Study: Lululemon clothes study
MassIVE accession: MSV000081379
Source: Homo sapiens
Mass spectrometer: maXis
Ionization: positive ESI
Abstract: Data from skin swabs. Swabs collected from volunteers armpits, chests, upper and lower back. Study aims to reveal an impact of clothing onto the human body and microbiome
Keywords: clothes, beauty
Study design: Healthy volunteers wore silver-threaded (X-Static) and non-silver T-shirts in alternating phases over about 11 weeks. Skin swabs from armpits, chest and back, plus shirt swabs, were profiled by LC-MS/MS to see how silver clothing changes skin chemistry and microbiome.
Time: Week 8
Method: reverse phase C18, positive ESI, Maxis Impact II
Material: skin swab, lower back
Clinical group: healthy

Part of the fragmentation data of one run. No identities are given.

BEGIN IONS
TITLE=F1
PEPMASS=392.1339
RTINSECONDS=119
98.045 17
151.034 19
158.078 13
161.058 13
165.049 21
172.188 21
173.091 16
183.093 16
188.072 19
191.070 24
205.091 21
211.095 15
214.142 14
216.942 14
223.094 57
227.180 18
258.102 25
283.100 17
284.069 21
303.085 100
303.166 14
304.099 34
349.186 14
361.067 24
372.174 14
373.212 14
377.124 15
390.088 14
END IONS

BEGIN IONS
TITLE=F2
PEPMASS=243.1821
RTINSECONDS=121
79.052 16
86.096 24
95.085 32
101.061 11
102.092 100
103.081 13
103.096 27
111.084 14
121.100 16
123.117 43
124.120 22
128.107 12
129.104 14
131.076 12
153.085 11
165.078 13
166.092 12
183.110 17
184.105 14
184.166 23
185.108 17
186.050 12
195.106 11
198.093 12
207.107 12
224.117 12
240.134 11
243.182 91
END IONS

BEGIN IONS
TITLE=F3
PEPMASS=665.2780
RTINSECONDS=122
169.139 19
178.097 18
186.080 18
199.107 23
227.096 28
233.089 23
245.160 19
246.138 17
248.018 18
260.140 16
277.118 16
298.138 16
369.178 18
387.186 31
388.188 16
434.678 16
454.114 14
454.692 15
470.203 17
480.213 14
492.908 21
506.203 28
517.625 14
518.115 14
604.609 22
606.952 17
647.257 19
665.276 100
END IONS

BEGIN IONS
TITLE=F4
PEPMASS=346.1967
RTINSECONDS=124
88.069 24
114.038 29
116.067 24
140.069 31
165.051 24
169.059 50
169.082 22
171.077 22
173.067 22
175.109 22
181.046 45
187.060 24
188.071 25
208.134 36
213.098 22
215.069 60
224.111 27
232.096 22
237.086 24
237.141 28
239.123 23
244.144 22
271.087 24
291.114 24
300.188 23
328.180 22
329.171 77
346.197 100
END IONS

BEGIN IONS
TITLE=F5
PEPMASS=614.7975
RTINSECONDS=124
132.033 15
187.065 15
191.099 12
217.124 12
235.051 12
239.158 13
240.138 13
252.098 12
266.916 14
271.107 12
286.070 12
286.174 17
298.108 12
320.129 12
326.145 12
351.123 13
362.180 13
367.208 15
370.662 12
404.224 12
435.268 15
448.172 17
456.201 13
458.906 15
472.278 12
504.722 12
537.234 15
614.791 100
END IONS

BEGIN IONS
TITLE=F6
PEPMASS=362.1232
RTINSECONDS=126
109.099 24
130.068 32
140.043 24
144.064 30
159.088 39
167.072 55
168.071 29
172.115 25
181.049 100
181.073 32
182.049 27
191.146 24
193.020 30
193.050 46
195.098 24
197.117 24
201.127 24
203.075 29
210.074 48
241.136 24
247.119 29
248.979 27
249.067 28
255.097 28
266.175 26
285.155 29
300.154 25
345.131 39
END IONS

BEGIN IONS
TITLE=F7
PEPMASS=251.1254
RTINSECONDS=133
111.082 6
111.874 5
116.062 5
132.083 3
136.075 5
141.063 5
144.116 8
145.072 4
158.993 4
159.124 5
161.064 3
176.112 4
180.058 3
181.045 4
183.034 3
191.121 4
194.111 4
202.122 5
206.104 5
206.145 4
207.067 3
207.118 4
217.033 6
217.101 5
219.057 5
233.121 4
235.121 3
251.125 100
END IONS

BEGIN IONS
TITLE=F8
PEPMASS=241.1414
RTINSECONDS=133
97.067 36
101.057 18
109.065 16
113.099 18
123.080 34
125.099 27
129.077 27
132.100 86
132.129 19
135.068 23
141.084 20
143.126 20
147.081 25
165.087 18
167.104 23
177.094 20
180.130 20
184.057 17
195.078 18
197.126 33
205.086 23
206.165 16
207.096 20
208.025 18
224.057 19
225.150 37
227.054 20
241.142 100
END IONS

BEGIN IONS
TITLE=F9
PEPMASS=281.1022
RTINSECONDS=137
75.044 25
98.973 27
115.054 23
133.051 25
146.997 28
151.064 23
153.058 24
154.033 26
158.999 28
168.100 31
179.074 30
183.067 24
184.069 36
185.082 47
187.073 29
188.022 27
193.039 32
197.076 40
205.043 29
211.058 29
225.000 24
235.088 31
236.210 27
259.066 80
263.088 30
263.109 51
267.076 27
268.068 100
END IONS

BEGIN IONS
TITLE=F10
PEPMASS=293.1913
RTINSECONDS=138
99.045 21
102.090 38
123.043 20
123.117 64
126.090 20
128.106 21
129.052 24
139.043 20
147.077 22
159.001 23
159.076 48
174.106 22
175.149 19
193.138 23
197.125 19
200.058 24
202.106 100
203.120 22
223.113 19
225.009 19
238.154 22
267.183 26
274.070 22
275.076 23
275.152 25
277.204 22
288.061 21
293.191 63
END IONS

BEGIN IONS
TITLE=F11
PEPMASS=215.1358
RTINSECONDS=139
85.038 15
86.040 8
87.055 9
95.051 7
95.088 9
97.095 9
107.029 10
111.086 8
113.059 6
119.075 8
126.132 8
136.112 8
139.076 7
152.069 9
155.106 26
156.106 9
157.085 7
162.120 7
164.109 6
169.085 9
169.137 6
179.058 6
181.090 6
181.100 8
198.164 9
199.095 7
199.129 6
215.137 100
END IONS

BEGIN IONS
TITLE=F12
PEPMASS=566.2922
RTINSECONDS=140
88.035 17
132.099 17
167.099 16
177.104 18
184.100 17
225.129 20
239.141 21
251.121 43
275.016 24
279.125 19
283.156 19
311.060 18
325.138 32
338.166 29
345.215 19
377.077 17
403.227 44
419.134 18
430.272 19
434.151 22
478.126 22
513.506 21
518.156 18
526.252 19
559.668 18
563.136 18
564.290 21
566.291 100
END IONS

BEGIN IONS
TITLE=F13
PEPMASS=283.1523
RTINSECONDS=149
79.059 2
84.080 2
99.045 2
101.061 2
127.085 2
137.101 3
139.074 2
151.037 2
151.078 2
153.095 3
163.077 2
172.061 4
187.117 2
193.998 3
205.091 3
207.104 3
221.181 2
222.113 5
223.152 3
225.075 2
247.129 3
249.150 2
255.082 2
265.139 10
266.142 4
267.089 2
267.129 3
283.151 100
END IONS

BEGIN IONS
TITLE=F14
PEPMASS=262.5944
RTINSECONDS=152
95.049 77
99.045 47
99.091 45
109.063 48
113.057 56
127.049 55
131.083 67
162.059 47
167.095 55
169.088 50
177.006 68
181.062 76
187.133 52
190.079 56
199.113 56
201.125 45
213.044 45
219.133 58
227.083 79
227.128 74
229.109 74
233.074 47
233.123 45
242.080 64
244.073 55
244.152 73
247.131 100
251.088 50
END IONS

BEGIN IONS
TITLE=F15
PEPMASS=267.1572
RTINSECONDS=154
99.045 7
120.083 8
138.047 10
139.088 12
153.088 10
167.076 7
169.092 9
185.134 7
187.108 8
205.123 14
207.107 11
209.127 11
217.119 10
220.116 9
222.127 7
231.102 7
231.142 10
235.106 8
237.187 14
245.088 9
249.108 8
249.149 11
250.112 7
250.159 14
251.124 9
252.191 8
260.063 9
267.155 100
END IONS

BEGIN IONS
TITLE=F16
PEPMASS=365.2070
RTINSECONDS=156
107.047 16
111.069 18
115.043 14
129.088 15
139.050 15
143.078 15
151.133 21
160.070 15
162.947 14
177.101 16
183.096 23
201.005 16
220.140 15
225.121 15
250.085 15
252.135 15
257.229 17
261.089 16
269.114 14
287.068 14
302.179 14
321.141 27
347.192 25
348.163 26
349.197 16
357.146 15
363.151 16
365.207 100
END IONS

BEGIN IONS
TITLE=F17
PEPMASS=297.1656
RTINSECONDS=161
99.027 15
102.087 15
103.091 12
110.072 16
111.079 14
113.067 16
123.076 15
148.085 17
149.020 14
158.073 18
177.092 15
179.075 12
179.097 20
187.834 13
195.080 15
199.087 14
209.077 12
253.106 14
263.128 14
277.077 12
278.124 16
279.126 15
279.155 15
280.160 14
281.130 13
281.177 16
295.151 18
297.167 100
END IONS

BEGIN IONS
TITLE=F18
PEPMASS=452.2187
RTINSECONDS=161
97.008 13
99.081 12
133.067 13
145.103 12
151.042 15
156.098 12
193.091 15
217.131 12
223.110 12
233.066 12
233.121 12
235.096 16
235.133 18
253.137 13
265.105 15
267.154 100
279.120 19
284.096 13
334.666 16
345.128 13
350.124 14
350.668 15
406.215 17
433.208 15
433.242 13
434.230 21
442.230 15
452.220 87
END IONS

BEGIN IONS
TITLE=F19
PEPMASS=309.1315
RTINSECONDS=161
99.048 46
103.036 46
105.074 42
111.044 41
116.116 36
125.099 37
152.104 58
153.110 37
168.102 37
173.093 36
174.127 37
181.046 67
193.160 37
195.097 37
197.122 40
199.112 40
210.087 37
223.086 37
234.074 46
234.098 50
245.144 40
249.148 41
265.149 38
291.172 40
293.095 37
293.147 40
298.121 41
309.134 100
END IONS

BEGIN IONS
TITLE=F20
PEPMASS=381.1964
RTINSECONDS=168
97.065 11
99.043 9
121.036 9
173.154 11
177.046 9
182.119 11
183.103 11
188.121 12
198.158 9
203.096 9
219.109 9
221.119 12
222.091 13
247.132 9
257.069 9
258.127 11
263.143 11
300.133 10
316.157 12
323.182 13
327.133 33
345.143 84
346.150 25
363.155 100
364.160 35
365.194 13
366.209 10
379.187 13
END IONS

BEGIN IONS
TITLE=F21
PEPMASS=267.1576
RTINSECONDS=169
93.072 9
99.020 8
99.043 7
109.062 9
109.101 7
111.046 7
139.111 7
141.092 6
145.110 6
149.098 11
157.103 8
165.095 10
165.115 6
189.125 7
207.113 8
209.107 6
215.113 8
218.032 8
231.096 7
231.135 10
233.117 10
249.107 7
249.152 8
250.121 6
250.153 8
251.129 7
253.040 7
267.155 100
END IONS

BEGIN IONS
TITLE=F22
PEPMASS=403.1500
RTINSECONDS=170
113.072 100
114.072 21
129.077 20
151.113 20
162.072 20
163.115 21
167.051 22
191.066 20
203.109 25
205.096 26
211.110 25
213.126 23
224.078 22
227.164 22
239.123 22
239.162 23
244.167 20
249.083 20
263.127 20
298.070 22
304.093 23
331.186 21
349.182 21
365.223 22
367.246 27
369.134 24
375.112 22
401.213 34
END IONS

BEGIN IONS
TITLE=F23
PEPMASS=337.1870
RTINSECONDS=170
97.058 8
105.070 10
120.078 9
129.089 8
137.068 9
138.130 9
139.048 9
139.110 13
147.118 9
156.135 9
166.128 8
171.116 8
177.171 8
181.107 8
182.041 9
182.162 8
183.099 12
199.145 12
200.060 11
203.043 10
217.113 8
262.129 8
291.067 8
319.165 8
321.176 8
335.155 14
335.184 9
337.188 100
END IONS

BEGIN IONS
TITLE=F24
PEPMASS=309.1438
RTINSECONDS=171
95.047 16
96.095 21
109.057 15
114.086 17
121.039 24
127.110 16
135.077 31
139.048 32
147.115 18
147.164 15
155.105 17
165.064 17
169.103 16
169.121 21
175.146 18
181.053 30
189.020 23
199.149 16
231.050 17
231.993 17
233.153 16
238.038 16
251.164 27
263.118 19
264.109 17
292.110 20
307.152 63
309.143 100
END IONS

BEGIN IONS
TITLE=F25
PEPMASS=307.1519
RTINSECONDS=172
77.051 9
117.090 11
129.081 9
132.067 8
139.050 8
159.064 9
161.092 8
163.106 10
175.149 7
181.050 8
184.073 11
197.128 11
201.016 8
218.079 7
223.134 8
227.169 9
231.087 9
232.084 11
237.031 7
250.168 9
259.062 9
260.095 10
261.082 8
263.188 12
277.066 7
288.193 7
291.196 10
307.154 100
END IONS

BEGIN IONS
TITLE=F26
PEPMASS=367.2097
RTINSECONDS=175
95.012 28
98.897 25
130.058 21
149.134 21
152.072 25
159.071 21
167.110 25
173.091 28
175.130 27
194.103 29
205.131 30
209.112 26
234.121 33
235.091 23
241.080 28
246.099 22
249.152 33
253.195 25
302.075 23
307.163 25
319.106 22
320.149 22
320.188 26
327.668 24
328.195 25
349.192 24
351.220 35
367.211 100
END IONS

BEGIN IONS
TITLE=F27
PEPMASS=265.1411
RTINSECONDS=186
99.045 6
101.057 6
109.110 6
123.082 5
125.059 9
127.064 5
145.050 4
165.093 4
171.030 5
177.131 4
185.139 6
186.083 5
187.082 4
190.064 9
191.107 6
194.092 5
201.096 5
205.087 12
207.164 6
209.115 22
209.153 5
217.084 5
227.069 6
231.138 6
247.135 8
249.148 4
249.186 5
265.141 100
END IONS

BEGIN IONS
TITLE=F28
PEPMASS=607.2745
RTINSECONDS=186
167.071 34
173.060 25
190.064 18
203.072 17
205.085 76
206.089 32
217.083 40
218.086 20
227.059 49
233.076 42
245.070 49
246.072 18
247.072 18
249.064 23
263.079 40
265.107 88
266.112 21
307.154 17
309.143 16
395.200 26
401.164 72
415.166 59
416.167 100
417.167 42
418.164 24
419.156 31
420.159 26
421.175 23
END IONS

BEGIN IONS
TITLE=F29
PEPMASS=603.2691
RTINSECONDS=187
166.125 7
176.104 7
182.047 7
186.048 7
205.085 21
211.102 8
217.088 9
227.058 23
245.070 26
253.144 8
263.081 24
292.111 7
293.126 7
300.157 7
305.140 9
321.168 7
325.159 8
331.115 7
395.206 9
401.145 9
401.199 7
415.163 100
415.399 8
416.098 7
416.167 18
433.173 14
524.622 8
572.247 7
END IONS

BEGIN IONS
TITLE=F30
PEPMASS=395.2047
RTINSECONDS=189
107.084 10
121.036 10
122.106 11
142.098 11
157.090 12
181.027 11
184.073 11
192.086 12
209.118 24
211.035 11
223.107 11
225.105 10
242.145 11
260.067 10
278.170 11
279.164 11
301.190 13
313.182 11
331.167 12
335.159 12
357.278 10
360.222 11
370.129 15
376.242 10
377.162 10
393.191 13
393.224 12
395.208 100
END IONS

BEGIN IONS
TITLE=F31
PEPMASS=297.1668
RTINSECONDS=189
97.107 14
99.043 15
107.050 27
107.090 14
121.038 21
121.064 14
125.099 17
133.072 13
134.105 18
147.080 21
167.104 19
177.093 19
184.054 17
185.082 14
191.108 16
193.122 16
211.107 19
223.164 13
237.110 27
242.784 14
252.125 14
260.173 15
263.136 15
265.140 23
278.106 14
279.158 18
281.145 25
297.168 100
END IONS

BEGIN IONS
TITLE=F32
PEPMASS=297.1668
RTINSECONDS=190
99.041 26
107.049 21
137.062 21
138.096 26
141.092 28
145.060 22
169.088 27
177.060 25
180.067 30
184.079 25
188.083 32
189.021 25
207.113 33
215.116 27
216.058 22
220.173 29
237.107 29
251.129 24
261.160 21
263.159 28
268.098 23
276.085 24
277.150 48
278.160 56
279.127 42
281.134 34
295.159 43
297.169 100
END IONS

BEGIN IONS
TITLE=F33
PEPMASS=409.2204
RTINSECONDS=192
107.049 13
120.082 17
125.068 14
143.076 15
163.120 15
178.049 12
192.100 15
193.125 13
218.121 12
219.095 15
225.117 15
234.152 13
239.087 17
247.057 14
247.094 17
298.163 12
314.159 15
324.117 15
343.158 18
347.202 13
351.221 23
364.181 15
368.454 15
391.206 18
406.739 12
407.197 23
407.242 15
409.223 100
END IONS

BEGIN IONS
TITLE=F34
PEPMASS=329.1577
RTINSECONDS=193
93.070 15
99.043 14
111.082 8
143.102 8
154.064 9
184.135 8
193.084 12
194.150 8
197.063 8
211.058 8
211.082 8
227.243 8
229.117 11
233.116 8
239.071 8
255.036 8
271.094 8
272.206 9
279.175 8
289.143 9
293.196 9
294.119 9
295.188 16
296.199 9
312.151 8
312.182 11
312.213 8
329.155 100
END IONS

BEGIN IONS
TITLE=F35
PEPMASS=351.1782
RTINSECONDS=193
95.098 12
107.053 13
123.078 10
140.987 10
153.093 12
160.150 11
165.077 10
177.051 9
181.051 11
198.105 13
206.091 11
219.124 10
221.116 10
229.059 10
245.041 10
249.152 12
251.780 10
267.085 10
284.146 13
290.136 12
293.134 10
295.172 10
297.170 13
315.169 11
333.316 11
335.176 10
349.163 11
351.180 100
END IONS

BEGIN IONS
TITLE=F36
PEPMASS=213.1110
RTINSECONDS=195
85.067 13
93.066 17
95.051 17
96.044 10
106.044 16
107.090 17
123.087 16
123.111 24
124.045 17
125.097 20
135.077 20
139.076 18
149.100 16
150.061 13
155.110 13
167.112 18
170.114 9
176.069 13
177.030 15
177.096 20
179.097 13
180.112 13
187.098 11
193.097 21
195.122 13
197.128 12
208.097 20
213.110 100
END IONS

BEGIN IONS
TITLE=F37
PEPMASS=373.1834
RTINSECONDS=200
93.072 19
97.028 16
107.084 17
111.069 21
125.092 19
141.068 19
151.076 18
162.104 16
163.041 20
166.087 19
170.114 20
171.106 23
186.113 24
233.120 16
238.118 19
240.159 18
243.215 16
263.110 16
273.147 22
285.138 17
289.059 17
292.179 19
302.103 16
311.183 17
313.207 16
317.184 16
356.157 18
373.181 100
END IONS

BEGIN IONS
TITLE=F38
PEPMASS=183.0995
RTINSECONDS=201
89.942 6
97.091 10
100.075 6
109.064 6
109.082 7
109.100 9
113.974 7
121.101 6
123.122 7
137.059 8
137.130 6
148.120 8
155.143 6
156.144 12
159.967 6
160.075 10
165.067 7
165.094 12
181.129 8
183.099 100
END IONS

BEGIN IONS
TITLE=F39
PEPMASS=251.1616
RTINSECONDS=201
98.986 4
109.095 5
120.133 3
131.087 3
133.870 5
144.105 3
147.116 3
165.080 4
172.115 5
189.092 3
191.036 4
191.110 3
191.135 4
199.113 3
206.123 3
207.139 3
208.092 3
209.118 4
214.994 3
231.060 5
233.108 4
234.140 4
235.128 3
235.168 4
241.117 4
242.099 4
245.151 4
251.162 100
END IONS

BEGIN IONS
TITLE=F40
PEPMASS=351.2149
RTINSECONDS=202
86.095 3
95.084 3
123.080 3
127.114 3
173.096 3
183.102 3
191.071 4
195.083 6
213.135 3
227.106 4
253.100 3
263.111 3
277.141 3
282.136 3
282.190 3
289.211 3
293.137 5
305.209 3
315.163 4
315.205 3
333.164 4
333.201 7
334.208 3
335.219 4
349.130 4
349.191 8
349.257 3
351.214 100
END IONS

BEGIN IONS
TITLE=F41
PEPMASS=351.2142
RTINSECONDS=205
94.079 6
103.051 7
123.083 7
135.117 6
152.065 7
159.001 6
182.128 5
184.073 6
189.125 6
191.074 6
205.135 7
207.135 6
213.146 7
235.096 17
249.149 6
293.136 9
315.195 7
317.230 7
323.110 6
326.182 6
333.110 5
333.206 12
334.214 6
335.200 6
340.128 6
349.162 11
349.200 15
351.214 100
END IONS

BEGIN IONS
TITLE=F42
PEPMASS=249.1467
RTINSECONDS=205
88.884 2
101.059 9
118.086 8
124.083 7
149.098 8
151.104 10
152.072 10
159.059 10
172.079 10
180.107 9
185.034 8
193.081 7
214.084 5
219.051 7
227.060 12
229.103 10
231.054 10
233.163 5
233.796 6
234.228 4
249.147 100
END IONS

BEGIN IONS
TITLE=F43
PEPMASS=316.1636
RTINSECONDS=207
107.049 47
109.063 22
124.045 29
137.096 24
146.074 24
149.059 32
153.127 37
165.123 25
171.125 25
178.084 27
183.106 23
188.074 26
195.078 27
197.080 24
209.061 24
211.075 100
225.089 49
235.076 23
237.088 29
253.120 23
254.108 25
255.106 27
270.124 25
279.137 83
280.138 68
281.168 30
297.149 84
299.144 33
END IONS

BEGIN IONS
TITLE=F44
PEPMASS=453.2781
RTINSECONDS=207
109.068 13
110.081 12
123.021 12
124.034 14
139.039 16
167.071 15
171.116 13
201.125 12
207.096 12
219.139 12
234.179 15
249.147 15
257.108 12
283.097 13
335.184 19
339.189 13
349.089 12
370.137 13
377.224 13
391.206 13
397.232 12
422.148 13
423.131 13
434.226 16
438.230 14
443.693 15
451.258 39
453.281 100
END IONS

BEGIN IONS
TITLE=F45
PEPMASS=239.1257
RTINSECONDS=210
87.045 26
95.090 26
97.038 27
97.101 22
107.064 22
111.033 26
123.045 25
123.118 28
124.123 29
127.076 23
153.095 25
154.122 19
160.100 24
163.082 28
165.095 25
168.105 25
178.065 33
179.143 18
185.049 25
189.135 28
193.086 34
202.136 19
203.142 19
219.086 22
221.114 43
223.101 29
223.131 23
239.126 100
END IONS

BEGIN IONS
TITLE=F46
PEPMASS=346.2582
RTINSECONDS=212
84.047 16
97.063 20
109.063 23
109.101 17
113.059 24
123.085 17
127.073 18
127.112 18
130.124 17
142.096 15
144.104 15
151.116 15
155.104 25
160.109 15
160.134 19
174.078 15
182.057 16
188.072 15
193.125 19
213.111 14
232.148 14
313.182 17
313.242 18
326.217 15
328.184 17
329.104 15
329.259 15
346.258 100
END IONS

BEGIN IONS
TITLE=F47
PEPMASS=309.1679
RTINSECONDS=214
84.109 24
95.053 21
97.028 22
101.111 24
109.099 22
142.125 21
143.098 34
163.151 21
164.142 24
165.059 22
167.051 26
169.089 23
175.122 23
177.128 24
221.101 21
222.121 27
230.147 24
243.020 21
245.046 34
247.085 26
250.216 24
265.100 38
266.188 23
288.078 21
292.163 21
292.227 38
307.213 22
309.170 100
END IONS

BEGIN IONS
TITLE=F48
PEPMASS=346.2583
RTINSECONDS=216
91.058 20
94.071 22
95.087 29
107.049 20
107.092 26
109.097 21
141.037 22
155.092 20
157.018 22
163.072 22
177.049 26
177.083 20
180.114 28
181.121 30
196.133 24
207.147 20
233.086 33
242.120 20
249.145 20
267.150 22
273.186 23
283.184 19
291.198 33
309.198 27
313.159 30
327.110 19
329.149 22
346.261 100
END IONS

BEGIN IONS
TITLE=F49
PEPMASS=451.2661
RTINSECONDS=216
121.038 8
125.096 7
132.099 7
183.104 7
187.081 8
189.168 7
193.081 7
209.075 7
211.078 8
215.148 8
245.157 11
264.125 7
286.117 7
307.076 9
309.201 8
321.651 7
353.107 8
377.239 9
405.194 9
415.172 7
419.205 7
428.740 8
435.201 7
435.268 10
436.276 11
449.248 24
449.745 7
451.266 100
END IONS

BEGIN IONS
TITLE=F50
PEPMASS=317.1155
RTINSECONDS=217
107.051 38
128.081 24
158.999 25
167.068 28
171.066 28
175.112 21
176.032 44
182.998 39
185.039 21
200.111 23
211.136 25
215.113 37
217.057 21
219.018 32
220.098 21
223.128 21
227.180 22
231.021 30
235.060 22
237.031 22
239.163 25
260.095 22
273.068 28
291.041 26
295.089 27
299.149 32
309.054 24
317.119 100
END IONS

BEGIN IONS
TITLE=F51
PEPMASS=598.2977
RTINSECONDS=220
127.121 4
137.060 4
157.133 4
184.073 100
184.134 6
185.078 21
189.084 4
189.122 4
224.129 4
240.163 4
259.172 4
295.153 5
299.065 5
320.181 4
341.126 4
353.142 4
367.243 4
369.220 6
375.258 4
387.160 4
397.128 4
545.206 4
563.279 4
580.279 4
595.331 8
596.260 4
596.352 6
598.301 68
END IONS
